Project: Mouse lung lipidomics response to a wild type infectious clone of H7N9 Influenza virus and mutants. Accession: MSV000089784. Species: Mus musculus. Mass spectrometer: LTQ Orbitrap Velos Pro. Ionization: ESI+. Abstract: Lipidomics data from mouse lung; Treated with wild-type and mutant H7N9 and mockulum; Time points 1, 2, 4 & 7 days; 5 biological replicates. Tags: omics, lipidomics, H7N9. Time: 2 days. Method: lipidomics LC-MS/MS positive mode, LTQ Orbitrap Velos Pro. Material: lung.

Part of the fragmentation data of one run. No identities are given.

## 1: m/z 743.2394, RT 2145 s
mz:725.6060 ab:100
mz:684.5724 ab:83
mz:683.5917 ab:69
mz:645.5798 ab:66
mz:431.3075 ab:43
mz:724.5669 ab:23
mz:685.6333 ab:23
mz:505.0944 ab:21
mz:600.6223 ab:19
mz:459.3207 ab:19

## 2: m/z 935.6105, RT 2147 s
mz:873.6234 ab:100
mz:816.4309 ab:56
mz:917.7704 ab:49
mz:919.0673 ab:39
mz:789.6545 ab:35
mz:899.6019 ab:34
mz:815.5569 ab:33
mz:675.5977 ab:28
mz:875.6055 ab:28
mz:671.3663 ab:23

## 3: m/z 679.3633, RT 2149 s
mz:661.5250 ab:100
mz:621.4901 ab:31
mz:619.3099 ab:29
mz:662.5299 ab:26
mz:647.5002 ab:21
mz:660.8226 ab:19
mz:616.4166 ab:13
mz:597.6003 ab:12
mz:623.4781 ab:10
mz:494.3933 ab:9

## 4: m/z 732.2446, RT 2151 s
mz:183.9690 ab:100
mz:447.0933 ab:61
mz:431.0919 ab:60
mz:669.1431 ab:47
mz:445.1317 ab:34
mz:429.1617 ab:28
mz:371.1848 ab:26
mz:373.1262 ab:24
mz:430.1495 ab:22
mz:446.2109 ab:22

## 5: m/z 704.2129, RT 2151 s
mz:446.9402 ab:100
mz:184.0229 ab:59
mz:669.2736 ab:52
mz:686.5374 ab:46
mz:431.1823 ab:33
mz:653.1225 ab:25
mz:373.2047 ab:25
mz:224.1139 ab:19
mz:445.1341 ab:16
mz:685.6072 ab:16

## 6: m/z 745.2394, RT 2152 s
mz:685.5614 ab:100
mz:727.6617 ab:97
mz:184.0429 ab:65
mz:647.5559 ab:49
mz:686.4918 ab:44
mz:682.4163 ab:24
mz:728.6364 ab:23
mz:699.6616 ab:20
mz:687.4255 ab:20
mz:604.5901 ab:19

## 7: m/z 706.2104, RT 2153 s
mz:184.0328 ab:100
mz:688.4728 ab:14
mz:687.6028 ab:7
mz:670.5476 ab:5
mz:565.5720 ab:4
mz:689.5082 ab:4
mz:185.0891 ab:4
mz:521.3932 ab:4
mz:447.5353 ab:4
mz:632.4935 ab:3

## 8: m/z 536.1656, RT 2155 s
mz:299.0623 ab:100
mz:281.0517 ab:76
mz:149.0451 ab:59
mz:415.0375 ab:38
mz:344.9770 ab:27
mz:359.0294 ab:15
mz:167.0557 ab:14
mz:221.0847 ab:12
mz:223.0638 ab:10
mz:341.0186 ab:10

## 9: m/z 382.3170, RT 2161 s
mz:103.1218 ab:100
mz:175.0519 ab:53
mz:364.1874 ab:28
mz:337.2196 ab:23
mz:365.1950 ab:10
mz:323.2344 ab:6
mz:347.2707 ab:5
mz:346.1328 ab:4
mz:311.2708 ab:3
mz:336.2999 ab:3

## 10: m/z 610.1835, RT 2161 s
mz:355.0701 ab:100
mz:285.0097 ab:29
mz:221.0842 ab:27
mz:299.0620 ab:19
mz:149.0450 ab:16
mz:281.0513 ab:13
mz:239.0950 ab:13
mz:400.9853 ab:11
mz:415.0370 ab:9
mz:418.9952 ab:6

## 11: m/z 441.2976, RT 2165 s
mz:283.3128 ab:100
mz:385.2674 ab:97
mz:396.2198 ab:68
mz:315.1867 ab:66
mz:423.2538 ab:61
mz:424.2708 ab:55
mz:269.3009 ab:50
mz:287.2762 ab:34
mz:367.1895 ab:29
mz:405.4666 ab:28

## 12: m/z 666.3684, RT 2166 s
mz:621.3110 ab:100
mz:509.1855 ab:42
mz:565.2491 ab:13
mz:335.1774 ab:10
mz:279.1149 ab:9
mz:453.1239 ab:8
mz:433.1546 ab:7
mz:271.2061 ab:6
mz:223.0528 ab:4
mz:215.1436 ab:3

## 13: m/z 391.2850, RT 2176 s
mz:279.1107 ab:100
mz:148.9892 ab:98
mz:113.0534 ab:36
mz:167.0001 ab:23
mz:261.1351 ab:20
mz:373.3073 ab:9
mz:280.1854 ab:3
mz:233.0261 ab:2

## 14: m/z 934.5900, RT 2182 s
mz:872.5212 ab:100
mz:916.3511 ab:45
mz:847.4644 ab:35
mz:898.6329 ab:26
mz:747.6332 ab:18
mz:749.5482 ab:18
mz:650.2415 ab:17
mz:815.4996 ab:16
mz:606.1824 ab:12
mz:772.3606 ab:11

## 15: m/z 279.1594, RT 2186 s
mz:204.9686 ab:100
mz:261.1262 ab:28
mz:148.9366 ab:23
mz:166.9802 ab:7
mz:222.9649 ab:5
mz:236.9392 ab:5
mz:243.1829 ab:4
mz:233.1793 ab:3
mz:221.1465 ab:3
mz:261.9689 ab:3

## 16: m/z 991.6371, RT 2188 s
mz:906.6338 ab:100
mz:973.5157 ab:60
mz:870.6056 ab:33
mz:663.7286 ab:23
mz:963.2386 ab:22
mz:851.2465 ab:21
mz:702.5171 ab:21
mz:897.6857 ab:21
mz:898.4834 ab:20
mz:904.7401 ab:18

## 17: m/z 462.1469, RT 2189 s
mz:445.1301 ab:100
mz:444.5051 ab:24
mz:417.3536 ab:6
mz:399.1502 ab:6
mz:443.3139 ab:3
mz:402.3471 ab:3
mz:385.2903 ab:2
mz:123.0537 ab:2
mz:388.3428 ab:2
mz:381.2110 ab:2

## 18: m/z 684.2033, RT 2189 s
mz:359.0290 ab:100
mz:355.0701 ab:59
mz:341.0184 ab:58
mz:221.0845 ab:37
mz:429.0896 ab:35
mz:149.0450 ab:30
mz:225.0430 ab:29
mz:285.0093 ab:21
mz:239.0948 ab:15
mz:299.0620 ab:14

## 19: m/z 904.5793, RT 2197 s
mz:817.5697 ab:100
mz:816.5977 ab:86
mz:599.5985 ab:77
mz:886.4315 ab:55
mz:887.7391 ab:54
mz:904.5892 ab:41
mz:719.6903 ab:36
mz:645.6351 ab:21
mz:287.0873 ab:21
mz:870.5640 ab:19

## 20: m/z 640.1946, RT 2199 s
mz:583.2500 ab:100
mz:280.9634 ab:93
mz:371.0919 ab:87
mz:594.8926 ab:83
mz:296.9607 ab:60
mz:354.9662 ab:60
mz:577.5255 ab:42
mz:584.2478 ab:40
mz:622.4144 ab:38
mz:298.9630 ab:33

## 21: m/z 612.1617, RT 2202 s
mz:357.0680 ab:100
mz:355.0702 ab:69
mz:221.0843 ab:37
mz:356.0710 ab:36
mz:285.0099 ab:32
mz:287.0069 ab:25
mz:149.0452 ab:25
mz:299.0623 ab:23
mz:281.0519 ab:18
mz:286.0100 ab:17

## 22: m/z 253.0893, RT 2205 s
mz:235.1208 ab:100
mz:194.9933 ab:98
mz:210.9805 ab:90
mz:59.0803 ab:57
mz:217.1551 ab:18
mz:193.1132 ab:17
mz:207.1201 ab:17
mz:225.0916 ab:14
mz:197.1102 ab:13
mz:123.0932 ab:13

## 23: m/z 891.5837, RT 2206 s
mz:706.6654 ab:100
mz:507.4252 ab:81
mz:873.6464 ab:76
mz:505.2402 ab:55
mz:803.5367 ab:45
mz:804.7495 ab:44
mz:860.6897 ab:35
mz:874.6935 ab:30
mz:786.3748 ab:27
mz:792.3076 ab:26

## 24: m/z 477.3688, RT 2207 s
mz:432.3330 ab:100
mz:459.3930 ab:60
mz:419.3736 ab:23
mz:431.2372 ab:18
mz:460.4138 ab:17
mz:441.5040 ab:11
mz:435.3753 ab:8
mz:433.3790 ab:7
mz:414.2626 ab:7
mz:417.2780 ab:6

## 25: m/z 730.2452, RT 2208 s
mz:184.0733 ab:100
mz:589.4824 ab:34
mz:277.2167 ab:22
mz:355.0649 ab:6
mz:195.0027 ab:5
mz:259.2937 ab:5
mz:146.9833 ab:4
mz:316.1665 ab:4
mz:115.0000 ab:4
mz:548.3373 ab:4

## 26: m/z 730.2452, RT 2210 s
mz:589.5132 ab:100
mz:445.0721 ab:88
mz:429.0438 ab:69
mz:371.0388 ab:53
mz:667.0986 ab:36
mz:355.0327 ab:32
mz:297.0652 ab:13
mz:222.9533 ab:13
mz:280.9771 ab:12
mz:712.7164 ab:11

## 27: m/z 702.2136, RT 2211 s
mz:684.7201 ab:100
mz:685.5430 ab:99
mz:644.6124 ab:62
mz:667.4464 ab:51
mz:626.6474 ab:45
mz:445.1956 ab:42
mz:371.2198 ab:41
mz:657.6437 ab:41
mz:683.8430 ab:40
mz:642.5294 ab:35

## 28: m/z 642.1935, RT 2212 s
mz:597.1170 ab:100
mz:624.5139 ab:85
mz:283.1206 ab:51
mz:281.0978 ab:49
mz:299.1264 ab:48
mz:373.1169 ab:38
mz:371.0668 ab:33
mz:623.5253 ab:31
mz:355.3084 ab:30
mz:582.1506 ab:27

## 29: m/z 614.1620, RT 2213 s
mz:597.3568 ab:100
mz:596.6437 ab:45
mz:357.0811 ab:35
mz:299.0843 ab:26
mz:281.0268 ab:23
mz:283.1744 ab:23
mz:373.1539 ab:23
mz:297.1316 ab:19
mz:595.4778 ab:15
mz:371.1360 ab:14

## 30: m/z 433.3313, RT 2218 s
mz:293.1062 ab:100
mz:320.9305 ab:98
mz:275.0529 ab:87
mz:289.0640 ab:76
mz:322.9480 ab:75
mz:126.9897 ab:73
mz:141.0339 ab:72
mz:307.1121 ab:70
mz:377.0923 ab:44
mz:415.3822 ab:44

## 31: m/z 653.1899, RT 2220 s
mz:447.2259 ab:100
mz:597.2601 ab:75
mz:634.7607 ab:54
mz:341.2914 ab:50
mz:635.4491 ab:49
mz:590.5880 ab:48
mz:636.3256 ab:47
mz:468.4570 ab:36
mz:637.2242 ab:33
mz:414.9043 ab:26

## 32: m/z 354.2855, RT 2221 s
mz:103.0383 ab:100
mz:175.0760 ab:76
mz:337.2030 ab:34
mz:336.2894 ab:10
mz:266.9688 ab:9
mz:309.2277 ab:4

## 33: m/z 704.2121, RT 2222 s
mz:183.9483 ab:100
mz:686.6551 ab:68
mz:648.2979 ab:22
mz:685.8263 ab:21
mz:563.4884 ab:14
mz:669.2407 ab:13
mz:574.5503 ab:12
mz:687.5002 ab:11
mz:617.5424 ab:11
mz:644.5776 ab:9

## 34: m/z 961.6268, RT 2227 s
mz:943.6869 ab:100
mz:874.7086 ab:47
mz:494.3431 ab:45
mz:674.9138 ab:38
mz:550.4485 ab:37
mz:540.5253 ab:32
mz:903.6685 ab:32
mz:898.5841 ab:31
mz:219.1463 ab:31
mz:901.6274 ab:31

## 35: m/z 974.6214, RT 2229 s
mz:956.7947 ab:100
mz:813.5276 ab:29
mz:854.6598 ab:27
mz:847.6617 ab:22
mz:888.5238 ab:21
mz:889.3602 ab:19
mz:815.6425 ab:18
mz:856.6748 ab:16
mz:914.8285 ab:14
mz:853.4752 ab:14

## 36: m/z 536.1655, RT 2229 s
mz:299.0623 ab:100
mz:281.0517 ab:75
mz:149.0451 ab:59
mz:415.0373 ab:38
mz:344.9769 ab:26
mz:359.0291 ab:15
mz:167.0555 ab:13
mz:221.0846 ab:11
mz:223.0638 ab:9
mz:341.0186 ab:9

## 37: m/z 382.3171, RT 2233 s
mz:103.0383 ab:100
mz:175.0264 ab:60
mz:364.3116 ab:32
mz:337.2503 ab:25
mz:365.3095 ab:13
mz:323.0786 ab:6
mz:319.2387 ab:6
mz:283.1608 ab:3
mz:336.2609 ab:3
mz:322.1196 ab:3

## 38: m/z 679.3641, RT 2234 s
mz:661.5605 ab:100
mz:662.4998 ab:59
mz:660.8506 ab:37
mz:494.4685 ab:25
mz:616.5731 ab:22
mz:619.4728 ab:22
mz:621.5294 ab:21
mz:184.0850 ab:20
mz:634.7697 ab:17
mz:603.4946 ab:16

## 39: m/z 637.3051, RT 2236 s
mz:581.2430 ab:100
mz:525.1799 ab:41
mz:637.3053 ab:16
mz:393.0870 ab:16
mz:337.0238 ab:7
mz:469.1185 ab:4

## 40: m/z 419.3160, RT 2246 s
mz:275.0765 ab:100
mz:127.0639 ab:46
mz:148.9645 ab:20
mz:293.1229 ab:19
mz:85.1183 ab:16
mz:289.1225 ab:15
mz:261.1752 ab:13
mz:141.0888 ab:7
mz:401.2512 ab:6
mz:113.1172 ab:5

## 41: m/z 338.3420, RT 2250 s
mz:338.3407 ab:100
mz:321.2728 ab:54
mz:320.2048 ab:21
mz:293.1635 ab:18
mz:240.2430 ab:4
mz:278.1071 ab:4
mz:121.0858 ab:3
mz:322.2823 ab:3
mz:197.7940 ab:3
mz:279.0679 ab:3

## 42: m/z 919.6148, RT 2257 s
mz:901.5830 ab:100
mz:635.3167 ab:93
mz:832.6807 ab:77
mz:620.3308 ab:55
mz:659.7170 ab:52
mz:883.8030 ab:51
mz:455.2449 ab:50
mz:640.3116 ab:49
mz:803.6823 ab:44
mz:734.4972 ab:42

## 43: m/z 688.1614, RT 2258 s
mz:653.1307 ab:100
mz:505.1071 ab:21
mz:670.7674 ab:7
mz:431.0862 ab:6
mz:637.1447 ab:6
mz:371.0966 ab:5
mz:653.7857 ab:5
mz:669.6927 ab:4
mz:433.1624 ab:4
mz:671.5566 ab:4

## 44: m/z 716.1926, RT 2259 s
mz:653.1202 ab:100
mz:505.0970 ab:18
mz:637.1600 ab:16
mz:371.1306 ab:9
mz:698.4823 ab:7
mz:671.2355 ab:6
mz:575.5640 ab:6
mz:699.4952 ab:6
mz:489.0803 ab:5
mz:357.0865 ab:4

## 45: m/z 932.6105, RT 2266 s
mz:914.6346 ab:100
mz:845.5818 ab:85
mz:672.6827 ab:59
mz:847.5513 ab:51
mz:870.8029 ab:40
mz:792.5662 ab:35
mz:887.7107 ab:32
mz:915.5361 ab:30
mz:631.7809 ab:30
mz:874.5680 ab:28

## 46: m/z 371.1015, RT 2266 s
mz:195.0361 ab:100
mz:116.9683 ab:22
mz:285.0101 ab:14
mz:268.9503 ab:8
mz:310.9973 ab:8
mz:355.0703 ab:8
mz:329.0079 ab:6
mz:159.0151 ab:3
mz:118.9839 ab:3
mz:353.0442 ab:3

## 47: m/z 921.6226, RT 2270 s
mz:839.5057 ab:100
mz:903.6931 ab:89
mz:736.6475 ab:83
mz:863.7363 ab:80
mz:772.7457 ab:48
mz:881.8358 ab:47
mz:817.5912 ab:46
mz:861.9242 ab:37
mz:863.1340 ab:34
mz:789.5151 ab:31

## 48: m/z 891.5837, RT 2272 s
mz:647.6228 ab:100
mz:873.7145 ab:40
mz:706.6655 ab:34
mz:804.6779 ab:21
mz:855.4683 ab:15
mz:859.8436 ab:11
mz:874.8521 ab:10
mz:843.4058 ab:9
mz:805.5859 ab:8
mz:833.5156 ab:8

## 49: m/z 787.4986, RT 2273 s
mz:602.5482 ab:100
mz:769.6128 ab:99
mz:183.9640 ab:66
mz:524.2084 ab:53
mz:468.2841 ab:23
mz:219.0668 ab:16
mz:601.5909 ab:13
mz:689.4458 ab:13
mz:742.4794 ab:12
mz:646.6502 ab:11

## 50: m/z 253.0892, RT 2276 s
mz:235.1498 ab:100
mz:210.9873 ab:98
mz:195.0157 ab:84
mz:193.0750 ab:26
mz:217.2059 ab:18
mz:183.1280 ab:10
mz:207.1801 ab:8
mz:197.1527 ab:8
mz:225.1484 ab:7
mz:165.1469 ab:7

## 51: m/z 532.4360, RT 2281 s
mz:433.2708 ab:100
mz:487.2570 ab:90
mz:515.4385 ab:66
mz:514.5322 ab:44
mz:469.2005 ab:31
mz:402.2555 ab:18
mz:472.3154 ab:15
mz:458.3723 ab:12
mz:431.3396 ab:11
mz:427.3018 ab:11

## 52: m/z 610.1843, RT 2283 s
mz:285.0100 ab:100
mz:355.0701 ab:95
mz:221.0845 ab:59
mz:299.0620 ab:45
mz:149.0450 ab:44
mz:281.0515 ab:37
mz:239.0951 ab:32
mz:400.9849 ab:25
mz:418.9955 ab:19
mz:344.9763 ab:16

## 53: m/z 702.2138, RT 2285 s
mz:685.5142 ab:100
mz:684.6914 ab:79
mz:683.8012 ab:64
mz:644.5867 ab:59
mz:615.2650 ab:55
mz:184.0888 ab:49
mz:364.2724 ab:49
mz:517.5829 ab:40
mz:503.4695 ab:34
mz:642.4125 ab:31

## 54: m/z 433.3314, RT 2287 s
mz:275.0272 ab:100
mz:141.0582 ab:88
mz:289.0162 ab:85
mz:127.0260 ab:80
mz:293.1231 ab:53
mz:307.1044 ab:45
mz:85.0477 ab:42
mz:99.0671 ab:23
mz:320.8608 ab:11
mz:149.0216 ab:8

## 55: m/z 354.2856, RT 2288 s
mz:103.0318 ab:100
mz:175.0705 ab:73
mz:337.2253 ab:32
mz:336.3683 ab:10
mz:266.9289 ab:4
mz:309.1550 ab:3

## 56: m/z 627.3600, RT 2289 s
mz:341.2388 ab:100
mz:609.4130 ab:14
mz:194.9753 ab:12
mz:610.4030 ab:6
mz:341.9688 ab:5
mz:269.2540 ab:4
mz:564.4700 ab:4
mz:442.3644 ab:4
mz:569.0977 ab:3
mz:203.2363 ab:2

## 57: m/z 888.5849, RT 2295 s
mz:703.6775 ab:100
mz:800.5687 ab:99
mz:801.7157 ab:62
mz:455.3451 ab:51
mz:844.9641 ab:20
mz:870.6047 ab:18
mz:814.6525 ab:17
mz:857.6407 ab:17
mz:871.7279 ab:16
mz:485.0594 ab:16

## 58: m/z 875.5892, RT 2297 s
mz:690.7316 ab:100
mz:788.5410 ab:40
mz:857.5521 ab:37
mz:789.4832 ab:31
mz:830.4827 ab:25
mz:770.6210 ab:21
mz:815.5883 ab:17
mz:790.4320 ab:17
mz:787.5800 ab:14
mz:362.1722 ab:14

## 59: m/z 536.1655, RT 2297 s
mz:299.0622 ab:100
mz:281.0515 ab:79
mz:149.0450 ab:60
mz:415.0371 ab:40
mz:344.9767 ab:28
mz:359.0289 ab:15
mz:167.0556 ab:13
mz:223.0636 ab:11
mz:221.0842 ab:11
mz:341.0181 ab:10

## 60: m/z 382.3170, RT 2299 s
mz:103.0561 ab:100
mz:175.1373 ab:56
mz:364.3153 ab:32
mz:337.2205 ab:29
mz:365.2893 ab:12
mz:322.2220 ab:6
mz:346.1591 ab:5
mz:340.2292 ab:4
mz:323.3332 ab:4
mz:319.3383 ab:4

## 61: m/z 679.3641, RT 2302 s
mz:661.5505 ab:100
mz:662.5215 ab:58
mz:619.5095 ab:40
mz:633.6161 ab:32
mz:623.4651 ab:22
mz:634.7780 ab:21
mz:369.2511 ab:21
mz:616.5298 ab:17
mz:621.4868 ab:17
mz:617.5892 ab:16

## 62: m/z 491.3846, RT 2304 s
mz:446.2946 ab:100
mz:473.4103 ab:84
mz:403.0735 ab:22
mz:445.3348 ab:20
mz:474.3740 ab:19
mz:431.3600 ab:17
mz:433.3668 ab:12
mz:482.7642 ab:9
mz:417.2505 ab:7
mz:402.0157 ab:7

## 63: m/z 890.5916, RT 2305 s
mz:705.7043 ab:100
mz:803.6495 ab:65
mz:890.5801 ab:60
mz:802.5913 ab:41
mz:651.6429 ab:40
mz:872.5681 ab:33
mz:606.2957 ab:29
mz:873.4691 ab:28
mz:859.6427 ab:19
mz:854.4257 ab:17

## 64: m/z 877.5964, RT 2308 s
mz:791.4393 ab:100
mz:790.5507 ab:64
mz:859.6254 ab:39
mz:789.7924 ab:36
mz:792.4915 ab:33
mz:817.4011 ab:23
mz:692.7366 ab:22
mz:832.4973 ab:20
mz:606.3765 ab:17
mz:693.5516 ab:17

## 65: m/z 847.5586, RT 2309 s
mz:662.6935 ab:100
mz:829.6813 ab:54
mz:847.5638 ab:42
mz:789.5571 ab:35
mz:565.3317 ab:34
mz:788.6024 ab:24
mz:564.3632 ab:19
mz:815.4902 ab:14
mz:746.7119 ab:13
mz:563.3309 ab:12

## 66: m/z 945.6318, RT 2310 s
mz:592.2816 ab:100
mz:770.5100 ab:83
mz:552.3229 ab:54
mz:219.1159 ab:51
mz:362.0658 ab:38
mz:900.5615 ab:35
mz:714.4843 ab:30
mz:658.3895 ab:29
mz:524.2955 ab:28
mz:927.6660 ab:22

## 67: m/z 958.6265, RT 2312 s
mz:940.6846 ab:100
mz:856.7405 ab:81
mz:800.3846 ab:64
mz:896.8430 ab:58
mz:941.7753 ab:53
mz:623.4990 ab:51
mz:900.8628 ab:48
mz:789.4604 ab:47
mz:834.4862 ab:44
mz:922.5759 ab:40

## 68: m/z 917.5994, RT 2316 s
mz:770.5897 ab:100
mz:899.6345 ab:75
mz:592.3793 ab:57
mz:857.5583 ab:43
mz:524.3492 ab:42
mz:552.3425 ab:41
mz:831.6736 ab:38
mz:631.4548 ab:36
mz:732.6337 ab:34
mz:630.0646 ab:27

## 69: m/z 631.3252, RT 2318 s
mz:575.1700 ab:100
mz:519.2078 ab:40
mz:613.5211 ab:38
mz:469.2509 ab:23
mz:468.3170 ab:20
mz:612.4473 ab:20
mz:571.4636 ab:19
mz:614.5135 ab:16
mz:586.3411 ab:12
mz:533.5781 ab:11

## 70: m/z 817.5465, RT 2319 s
mz:184.0733 ab:100
mz:505.2321 ab:54
mz:433.2331 ab:42
mz:313.2745 ab:20
mz:487.2220 ab:20
mz:195.0030 ab:18
mz:219.1744 ab:11
mz:185.0768 ab:10
mz:415.2215 ab:10
mz:632.5673 ab:7

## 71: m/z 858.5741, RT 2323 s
mz:207.9980 ab:100
mz:771.4879 ab:58
mz:673.5165 ab:35
mz:120.9662 ab:22
mz:184.0731 ab:21
mz:651.5300 ab:15
mz:487.2257 ab:6
mz:810.5167 ab:3
mz:318.1142 ab:3
mz:100.8507 ab:3

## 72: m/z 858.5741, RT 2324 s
mz:673.5026 ab:100
mz:771.4845 ab:53
mz:651.6935 ab:12
mz:840.6188 ab:11
mz:207.9011 ab:6
mz:674.5388 ab:5
mz:760.6185 ab:4
mz:841.6963 ab:3
mz:671.6963 ab:2
mz:387.2841 ab:2

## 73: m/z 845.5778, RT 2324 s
mz:219.1744 ab:100
mz:184.0735 ab:38
mz:217.1589 ab:15
mz:163.1120 ab:9
mz:260.1637 ab:8
mz:346.1747 ab:6
mz:179.1074 ab:6
mz:203.1418 ab:4
mz:615.3445 ab:4
mz:483.1701 ab:3

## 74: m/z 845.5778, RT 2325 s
mz:564.3218 ab:100
mz:632.2847 ab:65
mz:219.0569 ab:31
mz:660.6113 ab:19
mz:346.1609 ab:19
mz:688.3999 ab:15
mz:576.2354 ab:12
mz:217.0470 ab:11
mz:782.5361 ab:8
mz:744.3951 ab:7

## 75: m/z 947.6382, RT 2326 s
mz:772.5509 ab:100
mz:554.4641 ab:73
mz:593.5125 ab:62
mz:929.6737 ab:47
mz:553.4346 ab:43
mz:363.2613 ab:35
mz:220.1197 ab:35
mz:594.2760 ab:33
mz:687.5112 ab:30
mz:392.9144 ab:30

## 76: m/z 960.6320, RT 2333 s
mz:943.7323 ab:100
mz:902.5319 ab:90
mz:942.7195 ab:83
mz:852.5245 ab:83
mz:817.4631 ab:61
mz:878.4968 ab:58
mz:824.4510 ab:50
mz:904.8838 ab:45
mz:756.8164 ab:43
mz:676.0789 ab:40

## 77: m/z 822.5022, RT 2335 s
mz:822.5051 ab:100
mz:586.3260 ab:35
mz:368.1590 ab:27
mz:386.1698 ab:16
mz:604.3368 ab:15
mz:219.1747 ab:14
mz:184.0736 ab:14
mz:325.1530 ab:7
mz:766.4417 ab:7
mz:164.0071 ab:7

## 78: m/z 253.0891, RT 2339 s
mz:235.1335 ab:100
mz:194.9886 ab:84
mz:210.9524 ab:74
mz:193.0128 ab:26
mz:217.0994 ab:22
mz:207.1206 ab:13
mz:197.0673 ab:9
mz:123.0867 ab:9
mz:168.8710 ab:7
mz:225.2327 ab:7

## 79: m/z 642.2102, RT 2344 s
mz:355.0699 ab:100
mz:237.0793 ab:49
mz:285.0100 ab:28
mz:299.0616 ab:20
mz:359.0287 ab:17
mz:281.0513 ab:16
mz:223.0634 ab:13
mz:341.0185 ab:11
mz:149.0448 ab:6
mz:429.0905 ab:5

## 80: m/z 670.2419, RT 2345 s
mz:593.0585 ab:100
mz:355.0543 ab:99
mz:371.0471 ab:84
mz:445.0590 ab:42
mz:607.1818 ab:19
mz:222.9974 ab:17
mz:577.1201 ab:8
mz:429.1395 ab:7
mz:206.9734 ab:5
mz:281.1005 ab:4

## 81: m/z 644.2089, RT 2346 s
mz:595.1743 ab:100
mz:373.1277 ab:32
mz:447.1512 ab:20
mz:357.0922 ab:20
mz:371.1272 ab:19
mz:609.2330 ab:17
mz:372.0899 ab:13
mz:355.0833 ab:10
mz:594.2131 ab:9
mz:223.0457 ab:8

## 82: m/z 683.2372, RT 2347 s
mz:638.3550 ab:100
mz:665.6514 ab:89
mz:624.6749 ab:49
mz:607.4807 ab:44
mz:637.4042 ab:39
mz:625.5593 ab:37
mz:664.9907 ab:35
mz:585.5656 ab:30
mz:498.3965 ab:26
mz:623.3717 ab:24

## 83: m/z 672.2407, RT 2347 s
mz:595.0423 ab:100
mz:357.0173 ab:59
mz:373.0316 ab:49
mz:355.0333 ab:39
mz:447.0861 ab:36
mz:371.0957 ab:29
mz:609.1460 ab:27
mz:356.0486 ab:26
mz:372.0912 ab:21
mz:445.1015 ab:10

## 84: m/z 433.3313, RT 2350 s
mz:275.0377 ab:100
mz:289.1155 ab:92
mz:141.0442 ab:62
mz:127.0523 ab:57
mz:85.1167 ab:29
mz:307.1467 ab:22
mz:293.0984 ab:21
mz:99.0847 ab:15
mz:148.9644 ab:8
mz:322.9439 ab:3

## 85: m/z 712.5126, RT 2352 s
mz:694.5652 ab:100
mz:649.5701 ab:55
mz:576.4817 ab:49
mz:654.3458 ab:36
mz:667.5360 ab:31
mz:695.5326 ab:26
mz:589.5183 ab:26
mz:638.4642 ab:23
mz:627.3688 ab:21
mz:677.8370 ab:18

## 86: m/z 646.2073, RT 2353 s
mz:597.1319 ab:100
mz:373.0344 ab:26
mz:357.0313 ab:22
mz:611.1329 ab:21
mz:375.1294 ab:18
mz:449.0839 ab:12
mz:596.2410 ab:12
mz:358.9860 ab:11
mz:374.0117 ab:10
mz:358.0808 ab:9

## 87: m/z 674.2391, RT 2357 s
mz:597.0125 ab:100
mz:357.0257 ab:40
mz:373.0706 ab:33
mz:449.1561 ab:22
mz:358.0621 ab:21
mz:375.0721 ab:20
mz:611.1486 ab:20
mz:359.0356 ab:20
mz:374.0450 ab:17
mz:447.2405 ab:13

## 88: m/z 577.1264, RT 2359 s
mz:559.6277 ab:100
mz:221.0948 ab:57
mz:355.0476 ab:53
mz:415.0795 ab:47
mz:517.6071 ab:44
mz:489.1714 ab:33
mz:558.6238 ab:31
mz:265.2702 ab:27
mz:281.1123 ab:25
mz:560.5146 ab:17

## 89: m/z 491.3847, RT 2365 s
mz:446.2773 ab:100
mz:473.2838 ab:28
mz:445.3328 ab:11
mz:403.0344 ab:10
mz:482.8914 ab:4
mz:474.4036 ab:4
mz:308.2935 ab:3
mz:431.2990 ab:3
mz:447.2104 ab:3
mz:433.2661 ab:3

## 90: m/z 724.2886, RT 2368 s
mz:364.2164 ab:100
mz:665.3778 ab:99
mz:706.4971 ab:97
mz:583.5945 ab:63
mz:365.3171 ab:59
mz:705.5117 ab:58
mz:361.3102 ab:48
mz:679.4342 ab:46
mz:626.5312 ab:43
mz:539.4436 ab:35

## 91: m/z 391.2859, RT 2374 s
mz:148.9425 ab:100
mz:279.0866 ab:99
mz:113.0530 ab:36
mz:260.9648 ab:28
mz:166.9984 ab:18
mz:373.3259 ab:6

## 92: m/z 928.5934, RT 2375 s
mz:286.9908 ab:100
mz:287.9938 ab:16
mz:305.0016 ab:4
mz:373.2120 ab:2
mz:268.9786 ab:2

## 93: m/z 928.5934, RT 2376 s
mz:623.5653 ab:100
mz:286.9596 ab:40
mz:664.6515 ab:8
mz:883.6116 ab:4
mz:288.0224 ab:4
mz:624.5271 ab:3
mz:910.5745 ab:3

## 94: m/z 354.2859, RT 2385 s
mz:103.0580 ab:100
mz:175.0749 ab:74
mz:337.2346 ab:33
mz:266.9934 ab:14
mz:336.3428 ab:12
mz:309.1917 ab:5

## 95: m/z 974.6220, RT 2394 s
mz:956.7140 ab:100
mz:938.3899 ab:61
mz:887.5601 ab:58
mz:916.4709 ab:53
mz:946.7881 ab:43
mz:860.9253 ab:37
mz:914.8674 ab:36
mz:957.6852 ab:36
mz:926.6333 ab:34
mz:853.9637 ab:33

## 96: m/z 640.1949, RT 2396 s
mz:281.0429 ab:100
mz:297.0346 ab:100
mz:594.9921 ab:96
mz:355.0697 ab:41
mz:299.0907 ab:32
mz:583.3344 ab:25
mz:373.1128 ab:19
mz:371.1465 ab:19
mz:622.5685 ab:18
mz:455.4168 ab:12

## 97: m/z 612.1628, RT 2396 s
mz:357.0679 ab:100
mz:355.0703 ab:65
mz:221.0849 ab:30
mz:356.0717 ab:30
mz:285.0099 ab:26
mz:149.0449 ab:23
mz:299.0623 ab:21
mz:287.0071 ab:16
mz:402.9848 ab:16
mz:281.0518 ab:15

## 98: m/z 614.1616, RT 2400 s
mz:597.2484 ab:100
mz:596.4700 ab:30
mz:296.9771 ab:23
mz:357.0927 ab:23
mz:299.0324 ab:21
mz:283.0516 ab:16
mz:281.0724 ab:15
mz:551.4512 ab:12
mz:298.0120 ab:11
mz:301.0445 ab:8

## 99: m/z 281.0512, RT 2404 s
mz:263.2128 ab:100
mz:245.2637 ab:20
mz:221.1381 ab:16
mz:235.2651 ab:12
mz:105.1100 ab:7
mz:223.1496 ab:7
mz:109.1081 ab:6
mz:207.2451 ab:6
mz:123.1323 ab:6
mz:239.2100 ab:5

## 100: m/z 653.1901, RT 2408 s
mz:447.2493 ab:100
mz:635.5433 ab:68
mz:595.4135 ab:41
mz:589.6561 ab:39
mz:634.7430 ab:35
mz:590.5748 ab:28
mz:597.4054 ab:27
mz:636.4423 ab:24
mz:571.5901 ab:18
mz:325.3282 ab:16

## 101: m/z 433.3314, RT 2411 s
mz:275.0914 ab:100
mz:289.0656 ab:84
mz:141.0932 ab:51
mz:127.1020 ab:44
mz:85.1126 ab:24
mz:307.1550 ab:17
mz:148.9790 ab:16
mz:293.1118 ab:12
mz:99.0923 ab:12
mz:322.9233 ab:3

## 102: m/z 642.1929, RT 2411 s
mz:597.2051 ab:100
mz:593.2885 ab:81
mz:299.0331 ab:72
mz:297.0541 ab:67
mz:355.0843 ab:62
mz:281.0606 ab:57
mz:283.0704 ab:50
mz:371.0823 ab:47
mz:282.1670 ab:37
mz:445.1289 ab:33

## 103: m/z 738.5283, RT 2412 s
mz:597.6183 ab:100
mz:720.4518 ab:61
mz:375.2894 ab:40
mz:675.6195 ab:32
mz:693.6056 ab:21
mz:721.4689 ab:20
mz:198.9579 ab:15
mz:553.4673 ab:14
mz:678.4451 ab:14
mz:679.6433 ab:13

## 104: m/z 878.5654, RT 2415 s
mz:791.5912 ab:100
mz:693.6442 ab:90
mz:860.5088 ab:43
mz:287.0323 ab:28
mz:820.5820 ab:23
mz:861.8921 ab:20
mz:780.7180 ab:15
mz:818.5409 ab:15
mz:833.6777 ab:14
mz:579.6122 ab:12

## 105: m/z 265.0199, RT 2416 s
mz:247.1766 ab:100
mz:205.1405 ab:22
mz:219.1386 ab:11
mz:229.1923 ab:11
mz:237.1921 ab:11
mz:181.1439 ab:6
mz:248.2065 ab:6
mz:149.0497 ab:5
mz:167.0558 ab:5
mz:123.1037 ab:5

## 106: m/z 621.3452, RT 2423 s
mz:415.2098 ab:100
mz:565.3000 ab:40
mz:225.0412 ab:16
mz:239.0786 ab:16
mz:337.1817 ab:15
mz:229.0648 ab:11
mz:509.1884 ab:9
mz:416.2103 ab:8
mz:281.1008 ab:6
mz:161.0239 ab:5

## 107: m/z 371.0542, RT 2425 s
mz:328.9396 ab:100
mz:355.0474 ab:37
mz:194.9833 ab:24
mz:352.9466 ab:23
mz:259.1301 ab:22
mz:294.9457 ab:12
mz:310.9677 ab:10
mz:147.0222 ab:8
mz:314.1186 ab:7
mz:129.0288 ab:7

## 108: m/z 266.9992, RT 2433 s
mz:249.1302 ab:100
mz:211.1311 ab:19
mz:169.0785 ab:17
mz:231.2240 ab:16
mz:123.1557 ab:14
mz:239.1865 ab:10
mz:250.0319 ab:10
mz:193.1064 ab:9
mz:209.1631 ab:9
mz:207.0890 ab:8

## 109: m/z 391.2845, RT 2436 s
mz:148.9771 ab:100
mz:279.1049 ab:96
mz:113.0622 ab:35
mz:261.0512 ab:27
mz:166.9834 ab:21
mz:373.3565 ab:8
mz:346.2605 ab:2

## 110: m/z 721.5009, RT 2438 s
mz:184.0732 ab:100
mz:100.1123 ab:13
mz:185.0767 ab:10
mz:639.8750 ab:5
mz:668.1627 ab:5
mz:540.3178 ab:4
mz:383.3122 ab:4
mz:138.9366 ab:4
mz:109.0232 ab:4
mz:139.8255 ab:4

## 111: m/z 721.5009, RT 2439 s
mz:622.5082 ab:100
mz:703.5552 ab:75
mz:184.0285 ab:57
mz:623.6801 ab:32
mz:549.6299 ab:24
mz:704.7239 ab:15
mz:621.4276 ab:14
mz:578.5148 ab:14
mz:185.0423 ab:13
mz:405.4039 ab:11

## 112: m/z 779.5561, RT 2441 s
mz:761.6743 ab:100
mz:525.2572 ab:56
mz:625.5189 ab:29
mz:761.0272 ab:18
mz:523.2887 ab:16
mz:231.0182 ab:14
mz:594.5524 ab:13
mz:361.3871 ab:13
mz:339.2625 ab:13
mz:313.0852 ab:12

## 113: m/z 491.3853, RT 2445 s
mz:446.3037 ab:100
mz:445.4488 ab:16
mz:473.4105 ab:14
mz:474.2607 ab:5
mz:403.0250 ab:4
mz:428.3147 ab:4
mz:431.3391 ab:3
mz:433.0144 ab:2
mz:447.3051 ab:2

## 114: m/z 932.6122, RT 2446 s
mz:672.5591 ab:100
mz:914.5229 ab:48
mz:872.5468 ab:32
mz:627.6277 ab:30
mz:283.0665 ab:23
mz:671.5691 ab:21
mz:915.6696 ab:19
mz:341.3184 ab:14
mz:834.7911 ab:14
mz:844.7443 ab:11

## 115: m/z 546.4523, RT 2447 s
mz:447.3071 ab:100
mz:528.4321 ab:42
mz:529.3713 ab:34
mz:483.4195 ab:16
mz:501.3668 ab:9
mz:361.2885 ab:7
mz:465.3573 ab:6
mz:441.3033 ab:5
mz:510.7983 ab:5
mz:527.6265 ab:4

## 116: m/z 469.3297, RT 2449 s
mz:329.1737 ab:100
mz:451.3811 ab:17
mz:424.3440 ab:15
mz:330.1762 ab:12
mz:366.2997 ab:10
mz:452.4546 ab:9
mz:406.3467 ab:7
mz:307.1569 ab:5
mz:409.3084 ab:4
mz:411.3823 ab:4

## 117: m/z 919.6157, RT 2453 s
mz:302.9470 ab:100
mz:901.6910 ab:79
mz:832.7333 ab:74
mz:845.5150 ab:66
mz:633.2036 ab:61
mz:592.4058 ab:52
mz:615.4501 ab:46
mz:704.4960 ab:38
mz:655.4941 ab:36
mz:765.4973 ab:33

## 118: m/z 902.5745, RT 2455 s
mz:286.9743 ab:100
mz:647.4142 ab:12
mz:884.7273 ab:7
mz:455.4538 ab:6
mz:470.4284 ab:6
mz:885.5811 ab:6
mz:844.6774 ab:6
mz:639.6158 ab:5
mz:456.4825 ab:5
mz:603.6107 ab:4
